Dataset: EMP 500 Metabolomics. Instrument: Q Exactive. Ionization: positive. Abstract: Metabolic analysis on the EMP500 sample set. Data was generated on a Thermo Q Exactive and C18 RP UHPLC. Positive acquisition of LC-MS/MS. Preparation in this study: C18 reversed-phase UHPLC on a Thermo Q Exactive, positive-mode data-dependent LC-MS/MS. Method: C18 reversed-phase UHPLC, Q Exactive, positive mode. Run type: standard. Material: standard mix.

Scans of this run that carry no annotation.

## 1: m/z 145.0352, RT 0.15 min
             Peak m/z    relative abundance
-------------------------------------------
              84.9599                  1.00
             122.0193                  0.33
             102.9703                  0.25
             120.9809                  0.11
              99.0441                  0.05
              56.9653                  0.04
             121.9664                  0.03
              85.9633                  0.02
              69.0338                  0.02
              97.0077                  0.02

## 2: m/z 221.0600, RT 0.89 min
             Peak m/z    relative abundance
-------------------------------------------
             221.0591                  1.00
             186.0901                  0.42
             185.0822                  0.14
              90.9767                  0.07
             108.0680                  0.04
             187.0941                  0.02
             169.0638                  0.02
             107.0606                  0.01

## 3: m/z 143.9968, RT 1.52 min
             Peak m/z    relative abundance
-------------------------------------------
              84.9598                  1.00
             102.9703                  0.25
              79.0181                  0.15
             122.0193                  0.12
             120.9809                  0.11
              88.0232                  0.08
              56.9653                  0.04
             120.0236                  0.03

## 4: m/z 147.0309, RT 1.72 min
             Peak m/z    relative abundance
-------------------------------------------
             124.0149                  1.00
             123.9645                  0.47
              88.9526                  0.46
              97.0077                  0.25
             122.0193                  0.21
              84.9598                  0.19
             142.0257                  0.16
              86.9559                  0.08
             106.9629                  0.07
              64.9277                  0.04
             123.0229                  0.04
              85.0279                  0.03
             128.0186                  0.03
              66.0271                  0.03

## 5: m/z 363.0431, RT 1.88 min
             Peak m/z    relative abundance
-------------------------------------------
             353.0591                  1.00
             363.0437                  0.56
             335.0482                  0.34
             208.0392                  0.25
             226.0499                  0.12
             354.0596                  0.09
              84.9599                  0.05
             317.0378                  0.03
             271.0881                  0.03
             180.0448                  0.03
             336.0490                  0.02

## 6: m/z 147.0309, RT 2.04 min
             Peak m/z    relative abundance
-------------------------------------------
             124.0151                  1.00
             123.9645                  0.63
              88.9528                  0.32
              84.9600                  0.17
             122.0196                  0.16
             142.0257                  0.11
              97.0079                  0.11
              64.9278                  0.10
             123.0231                  0.04
              86.9559                  0.04
             147.0311                  0.03
             105.9539                  0.03
              87.9561                  0.03
              93.8984                  0.03

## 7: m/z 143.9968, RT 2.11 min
             Peak m/z    relative abundance
-------------------------------------------
              84.9598                  1.00
              79.0181                  0.36
             102.9703                  0.24
              88.0232                  0.23
             122.0193                  0.22
             120.9809                  0.11
              56.9653                  0.07
              70.0129                  0.06
             121.9662                  0.05
              85.0397                  0.04
             120.0236                  0.03
              97.0076                  0.02

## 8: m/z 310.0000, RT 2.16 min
             Peak m/z    relative abundance
-------------------------------------------
             310.0008                  1.00
             282.0757                  0.19
             281.8944                  0.12
             129.9431                  0.12

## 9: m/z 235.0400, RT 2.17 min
             Peak m/z    relative abundance
-------------------------------------------
             205.0401                  1.00
             235.0380                  0.85
              84.9601                  0.15
             200.0698                  0.05
             210.9518                  0.05
             229.9893                  0.04
             174.1347                  0.04
              73.0653                  0.04
             159.0430                  0.03
             104.0083                  0.03
              57.0704                  0.03
              77.9695                  0.03

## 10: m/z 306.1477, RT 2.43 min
             Peak m/z    relative abundance
-------------------------------------------
              58.0656                  1.00
             306.1476                  0.54
              80.9479                  0.12
             217.1015                  0.08

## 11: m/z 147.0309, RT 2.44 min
             Peak m/z    relative abundance
-------------------------------------------
             124.0150                  1.00
             123.9644                  0.57
              84.9598                  0.17
              88.9527                  0.16
             122.0195                  0.14
             142.0258                  0.11
              64.9277                  0.11
              97.0077                  0.09
             104.0457                  0.05
             123.0224                  0.04
             102.9703                  0.03
             114.9715                  0.02
             147.0316                  0.02
             105.9542                  0.02
              86.9641                  0.02
             121.9659                  0.02
              86.9559                  0.02

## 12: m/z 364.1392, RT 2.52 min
             Peak m/z    relative abundance
-------------------------------------------
             216.1021                  1.00
             364.1395                  0.35
             217.1083                  0.18
             188.1072                  0.11
             218.1178                  0.09
             176.1072                  0.07
             222.1123                  0.06
              80.9482                  0.04
             250.1074                  0.04
             204.1019                  0.03
             149.0236                  0.02
             160.1129                  0.02
              57.0705                  0.02

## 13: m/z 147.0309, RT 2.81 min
             Peak m/z    relative abundance
-------------------------------------------
             124.0150                  1.00
             123.9644                  0.97
              84.9599                  0.28
              88.9525                  0.21
              64.9277                  0.19
             122.0195                  0.12
             142.0259                  0.11
             104.0454                  0.10
              83.0131                  0.05
             105.9540                  0.04
             147.0317                  0.03
             102.9703                  0.03
             123.0228                  0.03
              92.0184                  0.03
              60.0450                  0.03
              58.0486                  0.02

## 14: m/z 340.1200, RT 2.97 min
             Peak m/z    relative abundance
-------------------------------------------
             340.1157                  1.00
             296.1255                  0.67
              80.9480                  0.12
             297.1287                  0.04
             314.1363                  0.04
             224.1053                  0.03
             252.1363                  0.03
             250.1185                  0.02
             334.7498                  0.02
             250.0853                  0.02
              87.0443                  0.02
              82.9131                  0.02
              90.8640                  0.02

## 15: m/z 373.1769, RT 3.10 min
             Peak m/z    relative abundance
-------------------------------------------
             300.0861                  1.00
             282.0758                  0.12
             328.1178                  0.12
             301.0901                  0.08
              89.0598                  0.03

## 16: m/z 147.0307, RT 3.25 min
             Peak m/z    relative abundance
-------------------------------------------
             123.9644                  1.00
             124.0149                  0.86
              84.9602                  0.14
              64.9278                  0.13
             122.0197                  0.11
             104.0457                  0.06
             105.9538                  0.05
              88.9528                  0.05
             142.0261                  0.05
              92.0180                  0.04
             123.0232                  0.04
              97.0080                  0.04
              83.0131                  0.04
              61.0402                  0.03
             147.0311                  0.03
             121.9659                  0.02
             129.9234                  0.02

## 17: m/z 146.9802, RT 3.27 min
             Peak m/z    relative abundance
-------------------------------------------
             123.9644                  1.00
             124.0150                  0.73
              64.9277                  0.15
             122.0194                  0.11
             142.0260                  0.11
              84.9598                  0.10
             104.0456                  0.09
              92.0183                  0.08
             146.9813                  0.05
              83.0130                  0.05
             105.9542                  0.04
              88.9528                  0.04
             123.0227                  0.03
              61.0400                  0.03
              87.0188                  0.02
              97.0078                  0.02

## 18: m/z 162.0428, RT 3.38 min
             Peak m/z    relative abundance
-------------------------------------------
             139.9822                  1.00
              84.9598                  0.67
             139.0267                  0.55
             162.0433                  0.48
             121.0162                  0.47
             116.9661                  0.24
             140.0300                  0.12
             102.9703                  0.11
              80.9454                  0.08
             138.9857                  0.07
             107.0499                  0.06
              65.9086                  0.05
              98.0869                  0.05
              83.0961                  0.05
              61.0855                  0.05

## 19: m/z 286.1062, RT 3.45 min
             Peak m/z    relative abundance
-------------------------------------------
             268.0966                  1.00
             286.1069                  0.56
             240.9100                  0.39
             222.8997                  0.17
             269.0991                  0.09
             156.0115                  0.04
             258.9193                  0.04
              84.9600                  0.03
              58.9267                  0.02

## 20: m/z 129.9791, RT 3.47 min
             Peak m/z    relative abundance
-------------------------------------------
              87.0041                  1.00
             113.9638                  0.27
              96.0094                  0.11
              85.0398                  0.08
              77.9989                  0.07
              86.0065                  0.05
              88.9526                  0.04
              59.0608                  0.03
              95.0312                  0.02

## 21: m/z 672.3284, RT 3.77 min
             Peak m/z    relative abundance
-------------------------------------------
             268.0966                  1.00
             286.1071                  0.46
             314.1381                  0.44
             269.0999                  0.09
             315.1412                  0.05
             287.1103                  0.04

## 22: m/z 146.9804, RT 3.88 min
             Peak m/z    relative abundance
-------------------------------------------
             123.9645                  1.00
             124.0149                  0.42
              64.9277                  0.21
             104.0455                  0.12
             105.9540                  0.08
             142.0255                  0.08
              83.0131                  0.07
             122.0194                  0.03
              84.9598                  0.02
             102.9892                  0.02
             101.1158                  0.02

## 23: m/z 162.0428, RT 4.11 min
             Peak m/z    relative abundance
-------------------------------------------
             139.0269                  1.00
             121.0162                  0.90
             162.0428                  0.81
             139.9821                  0.34
              84.9599                  0.25
             140.0300                  0.09
             122.0842                  0.09
             126.9211                  0.07
              69.0334                  0.06
             134.1773                  0.06
              57.0703                  0.05

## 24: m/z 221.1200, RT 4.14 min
             Peak m/z    relative abundance
-------------------------------------------
             147.0442                  1.00
              57.0704                  0.56
             165.0546                  0.46
              90.9768                  0.36
             203.1071                  0.10
             111.9684                  0.08
             119.0496                  0.05
              59.0498                  0.04
             212.8891                  0.04
             139.9633                  0.04
              85.0142                  0.04
              74.8783                  0.04
              73.0279                  0.04

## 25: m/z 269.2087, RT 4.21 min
             Peak m/z    relative abundance
-------------------------------------------
             269.2088                  1.00
              80.9481                  0.56
              73.0288                  0.09
             160.9153                  0.08
              82.9448                  0.07
             101.8790                  0.06
             214.1154                  0.06
              60.0302                  0.06
             146.8665                  0.05

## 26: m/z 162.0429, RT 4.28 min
             Peak m/z    relative abundance
-------------------------------------------
             162.0429                  1.00
             139.0270                  0.85
             121.0164                  0.81
              84.9602                  0.11
             139.9826                  0.07
              73.0290                  0.07
             105.0342                  0.06
              55.9610                  0.04
              60.0408                  0.04

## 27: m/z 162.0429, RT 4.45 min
             Peak m/z    relative abundance
-------------------------------------------
             139.0268                  1.00
             121.0162                  0.94
             162.0431                  0.94
             116.0707                  0.13
             139.9828                  0.11
              84.9603                  0.08
             105.0338                  0.07
             116.9659                  0.07
              73.0292                  0.06
             132.9226                  0.06
             123.0788                  0.05
              54.9105                  0.05

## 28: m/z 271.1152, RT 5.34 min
             Peak m/z    relative abundance
-------------------------------------------
             271.1148                  1.00
              80.9480                  0.30
              82.9451                  0.24
             230.1403                  0.18
              60.0450                  0.07
             148.0868                  0.06
             124.0880                  0.05
              74.9100                  0.05
             214.1209                  0.05
              97.0657                  0.04
             121.0778                  0.04
              90.8984                  0.04

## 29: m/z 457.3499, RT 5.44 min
             Peak m/z    relative abundance
-------------------------------------------
             457.3503                  1.00
              80.9482                  0.15
              82.9450                  0.03
             414.4749                  0.02
             141.8680                  0.02
              66.8843                  0.02
              53.0189                  0.01

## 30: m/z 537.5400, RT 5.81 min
             Peak m/z    relative abundance
-------------------------------------------
             282.2785                  1.00
             281.2943                  0.33
             299.3056                  0.27
              80.9481                  0.12
             283.2833                  0.10
              82.9451                  0.04
             377.4522                  0.03
             206.1595                  0.03
              54.9565                  0.02
             139.8468                  0.02
             189.0302                  0.02

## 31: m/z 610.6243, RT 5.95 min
             Peak m/z    relative abundance
-------------------------------------------
             282.2785                  1.00
             310.3092                  0.89
             309.3258                  0.35
             281.2948                  0.31
             565.5673                  0.30
             327.3370                  0.25
             299.3053                  0.23
             283.2820                  0.08
             311.3172                  0.08
             566.5670                  0.06

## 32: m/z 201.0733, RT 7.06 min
             Peak m/z    relative abundance
-------------------------------------------
             201.0736                  1.00
             128.1438                  0.28
             159.0920                  0.07
             174.1036                  0.06

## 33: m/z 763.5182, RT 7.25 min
             Peak m/z    relative abundance
-------------------------------------------
             101.0711                  1.00
              59.0609                  0.41
              60.0449                  0.11

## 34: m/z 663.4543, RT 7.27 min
             Peak m/z    relative abundance
-------------------------------------------
             495.2659                  1.00
             439.2031                  0.63
             551.3271                  0.47
             383.1416                  0.33
              57.0704                  0.24
             327.0779                  0.23
             607.3927                  0.23
              59.0496                  0.19
             496.2711                  0.07
             440.2072                  0.05
             117.0914                  0.05
             150.8292                  0.03
              90.9762                  0.03
              88.8943                  0.03
             164.1576                  0.03
             282.1418                  0.03
             474.3874                  0.03
             213.1902                  0.03
             251.0480                  0.03

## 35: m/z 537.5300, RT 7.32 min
             Peak m/z    relative abundance
-------------------------------------------
             282.2789                  1.00
             281.2934                  0.37
             299.3056                  0.22
              64.9777                  0.07
             537.5361                  0.06
             298.9506                  0.05
             399.9882                  0.05
             336.8902                  0.05
             530.9335                  0.05
             515.7727                  0.04

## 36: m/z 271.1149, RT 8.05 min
             Peak m/z    relative abundance
-------------------------------------------
             271.1150                  1.00
             135.0029                  0.15
             162.9977                  0.11
             230.1396                  0.10
             124.0865                  0.03
             148.0863                  0.03
              90.9767                  0.02
             181.9372                  0.02

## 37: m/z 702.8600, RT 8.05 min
             Peak m/z    relative abundance
-------------------------------------------
             226.9516                  1.00
             158.9645                  0.54
              90.9767                  0.50
              59.0497                  0.14
             362.9264                  0.08
             117.0913                  0.05
             129.8879                  0.04
              66.0639                  0.03

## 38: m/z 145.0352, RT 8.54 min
             Peak m/z    relative abundance
-------------------------------------------
              84.9598                  1.00
             122.0193                  0.38
             102.9703                  0.22
             121.9662                  0.16
             120.9809                  0.11
              56.9652                  0.04
              62.9294                  0.03
              97.0077                  0.03
              85.9632                  0.02
              99.0441                  0.02
             118.9675                  0.02

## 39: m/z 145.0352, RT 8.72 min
             Peak m/z    relative abundance
-------------------------------------------
              84.9598                  1.00
             122.0193                  0.34
             102.9703                  0.25
             120.9809                  0.11
             121.9662                  0.07
              56.9653                  0.04
              99.0441                  0.03
              97.0077                  0.03
              85.9632                  0.02

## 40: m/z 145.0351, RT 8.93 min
             Peak m/z    relative abundance
-------------------------------------------
              84.9598                  1.00
             122.0192                  0.25
             102.9703                  0.22
             120.9809                  0.11
              99.0441                  0.05
             121.9662                  0.04
              56.9653                  0.04
              85.9632                  0.02
              85.0286                  0.02
              97.0077                  0.02

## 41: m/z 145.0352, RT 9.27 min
             Peak m/z    relative abundance
-------------------------------------------
              84.9598                  1.00
             122.0193                  0.33
             102.9703                  0.24
             120.9809                  0.11
              56.9652                  0.04
              99.0441                  0.04
             121.9662                  0.03
              85.9632                  0.03
              97.0077                  0.02

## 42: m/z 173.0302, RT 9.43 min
             Peak m/z    relative abundance
-------------------------------------------
             149.9405                  1.00
             150.0143                  0.38
             131.9299                  0.37
              90.9032                  0.35
             148.9771                  0.30
             122.0193                  0.26
             130.9664                  0.14
             132.0035                  0.09
             149.9612                  0.08
             125.9609                  0.07
             167.9510                  0.07
             107.9505                  0.06
              84.9598                  0.06
              89.9401                  0.04
              99.0034                  0.04

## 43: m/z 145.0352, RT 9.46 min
             Peak m/z    relative abundance
-------------------------------------------
              84.9598                  1.00
             122.0193                  0.36
             102.9703                  0.26
             120.9809                  0.11
              99.0441                  0.04
              56.9653                  0.03
             121.9661                  0.03
              97.0076                  0.03
              85.9632                  0.02
